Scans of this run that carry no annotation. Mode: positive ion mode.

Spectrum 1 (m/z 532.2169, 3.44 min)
> 50 %: 172.9427; 445.1561; 195.9588; 190.9530; 213.9693 | 20–50 %: 427.1552; 154.9342; 446.1678 | 5–20 %: 89.0600; 428.1529; 255.2122; 394.9981; 344.3292; 253.0168; 447.1594; 344.2815; 343.1208; 272.9720 | ≤ 5 %: 53.9711

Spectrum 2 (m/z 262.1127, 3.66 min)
> 50 %: 262.1126; 202.1438 | 5–20 %: 90.9774; 142.1239 | ≤ 5 %: 116.0540; 52.9721

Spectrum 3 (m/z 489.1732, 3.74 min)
> 50 %: 443.1404 | 20–50 %: 172.9453; 425.1380; 444.1531; 190.9552 | 5–20 %: 213.9720; 407.1229; 229.0884; 345.1799; 195.9610; 431.3802; 261.1846; 154.1010; 218.7747; 133.0871; 253.1292 | ≤ 5 %: 54.0075

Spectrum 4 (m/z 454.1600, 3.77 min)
> 50 %: 142.9385 | 5–20 %: 413.2743; 200.1677; 249.1787; 163.1070; 122.1427; 114.0309

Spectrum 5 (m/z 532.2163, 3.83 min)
> 50 %: 172.9427; 195.9589; 190.9532; 213.9694; 445.1563 | 20–50 %: 427.1470; 486.1840; 154.9342 | 5–20 %: 446.1603; 89.0605; 347.1933; 136.9228; 133.0874; 177.9500 | ≤ 5 %: 428.1531; 365.2050; 258.2327; 487.1913; 409.1436; 447.1586; 429.1531; 382.7613; 469.1804; 348.1974; 233.8974; 256.2202

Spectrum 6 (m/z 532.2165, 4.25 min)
> 50 %: 172.9428; 195.9587; 190.9531; 213.9692 | 20–50 %: 427.1528; 184.0758; 445.1634 | 5–20 %: 154.9330; 365.2072; 486.1927; 427.0984; 428.1531; 357.2814; 446.1650; 500.3093; 315.0287; 81.0704; 56.9655; 223.0005

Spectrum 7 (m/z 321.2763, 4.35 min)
> 50 %: 209.1507; 321.2762 | ≤ 5 %: 210.1561; 86.0974; 165.1969; 67.0549; 97.1019; 250.2878; 131.0504; 93.0703; 69.0702; 89.0477

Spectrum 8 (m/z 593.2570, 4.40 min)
> 50 %: 180.1019 | 20–50 %: 303.1693; 472.2734 | 5–20 %: 454.2633; 473.2877; 552.2388 | ≤ 5 %: 184.0748; 344.1785; 229.9662; 124.0767; 553.2455; 570.2532; 455.2751

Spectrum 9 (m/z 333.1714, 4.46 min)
> 50 %: 333.1666; 287.1156 | 20–50 %: 269.1048 | 5–20 %: 243.1261; 288.1189; 261.1404; 305.1307; 291.1223 | ≤ 5 %: 292.1261; 95.0859; 270.1118; 306.1343; 225.1182; 230.7437; 81.0704; 311.8818; 121.1019; 83.0861; 93.0707

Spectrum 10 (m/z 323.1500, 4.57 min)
> 50 %: 323.1511 | 5–20 %: 95.0864; 304.1395; 81.0703; 109.1017; 293.8937; 69.0702; 123.1178; 121.1021; 305.1453; 259.9609; 110.9838; 67.0549; 277.1795; 57.0704; 58.9865

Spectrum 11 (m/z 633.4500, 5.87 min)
> 50 %: 615.4629; 59.0610; 87.0446; 335.2232; 472.0617; 489.1370; 73.9729; 542.8270 | 20–50 %: 158.9652; 277.7483; 341.2096; 141.0325; 93.0710; 87.1081

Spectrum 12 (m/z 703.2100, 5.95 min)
> 50 %: 184.0734 | 5–20 %: 185.0771; 91.0572; 355.0703; 86.0972 | ≤ 5 %: 186.0796; 223.0654; 125.0011

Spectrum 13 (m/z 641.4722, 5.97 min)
> 50 %: 361.2322 | 20–50 %: 362.2354 | 5–20 %: 641.4727 | ≤ 5 %: 325.2099

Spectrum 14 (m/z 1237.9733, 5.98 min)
> 50 %: 361.2321 | 20–50 %: 641.4709; 362.2358 | 5–20 %: 642.4771; 619.5028; 361.1911 | ≤ 5 %: 325.2161; 339.2561; 620.5043; 641.3723

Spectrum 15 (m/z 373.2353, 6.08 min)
> 50 %: 90.9766; 327.2267 | 20–50 %: 373.2393; 328.2372 | 5–20 %: 316.2721; 235.0986; 143.9036; 99.9323 | ≤ 5 %: 313.3461

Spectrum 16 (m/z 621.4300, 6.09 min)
> 50 %: 341.2057; 343.2212; 340.2529 | 20–50 %: 339.2502; 344.2307; 217.0844 | 5–20 %: 323.1997; 341.2565; 62.9822; 342.2151; 184.0753; 449.3388; 598.3188; 325.2151; 576.7509; 154.1168; 452.2165; 264.2715 | ≤ 5 %: 115.9751; 69.0706; 86.9641; 93.9004

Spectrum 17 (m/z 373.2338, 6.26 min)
> 50 %: 90.9765; 327.2262 | 20–50 %: 328.2359; 373.2386 | ≤ 5 %: 329.2429; 204.7918; 158.9653; 345.9635; 191.1228; 87.0450; 104.0157

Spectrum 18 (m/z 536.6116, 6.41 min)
> 50 %: 536.6144; 497.2800 | 20–50 %: 282.2827 | 5–20 %: 57.0706; 158.9656; 299.3090 | ≤ 5 %: 330.6530

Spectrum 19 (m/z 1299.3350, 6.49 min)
> 50 %: 91.0573 | 20–50 %: 299.0607; 355.0707; 357.0677; 356.0707; 167.0553; 73.0469 | 5–20 %: 285.0135; 300.0612; 359.0275; 301.0586; 361.0278; 287.0114; 225.0468; 286.0133; 431.0944; 239.0979; 360.0342; 93.0549; 92.0570; 362.0323 | ≤ 5 %: 358.0733; 371.1056; 149.0463; 429.0954; 114.0742; 268.9789; 430.0926

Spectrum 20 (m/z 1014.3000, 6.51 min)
> 50 %: 91.0572; 237.0790; 355.0754; 299.0662 | 20–50 %: 146.9837; 356.0777; 359.0334; 167.0574 | 5–20 %: 300.0661; 73.0475; 285.0133; 286.0128; 360.0325; 299.0327; 371.1054; 86.0971; 429.0965; 223.0668; 505.2693; 896.0327; 549.3313; 751.0961; 238.0817; 301.0629; 322.2814; 86.0874; 290.8251; 75.1040

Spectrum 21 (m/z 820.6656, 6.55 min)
> 50 %: 184.0733; 146.9818; 86.0963 | 20–50 %: 820.6766 | 5–20 %: 638.5950; 421.9737; 342.9970; 580.5151; 75.0895; 90.9773; 277.0251; 188.7778; 138.9197; 68.9594; 84.1130; 67.8857

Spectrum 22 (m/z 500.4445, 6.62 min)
> 50 %: 500.4446 | 20–50 %: 90.9774 | 5–20 %: 226.9545; 158.9653 | ≤ 5 %: 350.7844; 59.0498

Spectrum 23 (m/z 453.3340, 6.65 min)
> 50 %: 187.0365 | 5–20 %: 90.9771; 413.2700; 188.0420; 80.9484; 406.3524 | ≤ 5 %: 153.9549; 89.0606; 148.9839; 64.9307; 124.1413

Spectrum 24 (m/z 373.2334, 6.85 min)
> 50 %: 90.9766; 327.2262 | 20–50 %: 373.2369; 328.2353 | ≤ 5 %: 158.9661; 95.0863; 265.2408; 249.9536; 109.1020

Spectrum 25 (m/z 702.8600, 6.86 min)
> 50 %: 226.9516; 90.9766; 158.9640 | 20–50 %: 184.0762 | 5–20 %: 362.9316; 294.9410 | ≤ 5 %: 107.8538; 418.8945; 185.0784; 59.0610; 105.9317

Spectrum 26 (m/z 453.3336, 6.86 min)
> 50 %: 187.0366 | 5–20 %: 90.9771; 413.2710; 453.3376; 188.0421; 80.9485 | ≤ 5 %: 444.4923

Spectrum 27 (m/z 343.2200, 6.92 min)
> 50 %: 343.2230 | 20–50 %: 90.9773 | 5–20 %: 299.1989; 107.9675; 303.1577; 133.0869; 237.9567; 218.7702; 309.2442; 99.1156; 99.8754

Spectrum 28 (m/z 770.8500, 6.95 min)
> 50 %: 184.0734; 226.9516; 158.9641 | 20–50 %: 90.9765 | 5–20 %: 86.0968; 362.9323; 294.9413 | ≤ 5 %: 300.9557; 515.4196; 526.4738; 248.2682; 58.9055

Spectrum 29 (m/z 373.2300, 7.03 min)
> 50 %: 90.9766; 327.2265 | 20–50 %: 328.2344 | ≤ 5 %: 174.7876; 62.9827

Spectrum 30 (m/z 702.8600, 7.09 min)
> 50 %: 226.9512; 158.9639; 90.9765 | 20–50 %: 184.0761 | 5–20 %: 362.9322; 294.9420 | ≤ 5 %: 226.9311; 86.0972; 185.0791

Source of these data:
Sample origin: Homo sapiens
MS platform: Q Exactive
Study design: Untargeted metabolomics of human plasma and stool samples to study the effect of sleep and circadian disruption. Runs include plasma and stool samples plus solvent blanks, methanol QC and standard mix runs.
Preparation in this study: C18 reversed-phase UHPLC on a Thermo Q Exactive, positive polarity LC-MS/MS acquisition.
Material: blood plasma
Method: C18 RP-UHPLC, positive mode, Q Exactive
Data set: ONR HumanStudy
MassIVE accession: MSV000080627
